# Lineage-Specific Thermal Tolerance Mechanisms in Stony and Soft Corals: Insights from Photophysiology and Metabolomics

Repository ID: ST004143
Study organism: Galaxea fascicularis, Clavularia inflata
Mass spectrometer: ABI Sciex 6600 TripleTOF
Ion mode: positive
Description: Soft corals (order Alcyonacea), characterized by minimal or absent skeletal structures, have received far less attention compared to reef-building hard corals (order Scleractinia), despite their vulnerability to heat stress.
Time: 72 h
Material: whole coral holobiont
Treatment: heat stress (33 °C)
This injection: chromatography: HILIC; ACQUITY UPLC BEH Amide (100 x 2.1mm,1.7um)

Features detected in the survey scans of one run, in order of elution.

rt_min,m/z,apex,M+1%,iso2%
6.15,913.196,1.3e6,-,-
6.15,944.190,1.3e6,-,-
6.15,146.019,1.2e6,-,-
6.15,400.903,1.2e6,-,-
6.15,84.971,1.1e6,-,-
6.15,889.747,1.1e6,-,-
6.15,424.864,9.7e5,-,-
6.15,77.641,9.3e5,-,-
6.15,212.972,8.8e5,-,-
6.15,1144.630,8.5e5,-,-
6.15,434.971,7.9e5,-,-
6.17,650.845,1.3e7,19,7
6.17,711.757,1.1e7,-,-
6.17,817.721,9.3e6,-,-
6.17,572.807,8.2e6,-,-
6.17,848.720,7.5e6,15,-
6.17,756.809,6.2e6,34,-
6.17,753.748,5.1e6,18,-
6.17,317.924,4.7e6,35,-
6.17,1082.632,4.2e6,-,-
6.17,1049.646,3.9e6,-,-
6.17,901.703,3.0e6,-,-
6.17,864.750,2.6e6,-,-
6.17,1102.629,2.5e6,-,-
6.17,762.766,2.2e6,-,-
6.17,689.776,2.2e6,-,-
6.17,879.720,2.1e6,-,-
6.17,804.760,2.0e6,-,-
6.17,992.699,2.0e6,57,-
6.17,583.811,1.9e6,-,-
6.17,358.893,1.9e6,-,-
6.17,626.291,1.9e6,-,-
6.17,679.273,1.8e6,-,-
6.17,732.256,1.7e6,64,-
6.17,241.975,1.7e6,-,-
6.17,900.717,1.7e6,-,-
6.17,908.744,1.4e6,-,-
6.17,871.205,1.4e6,160,-
6.17,794.751,1.3e6,-,-
6.17,252.928,1.3e6,-,-
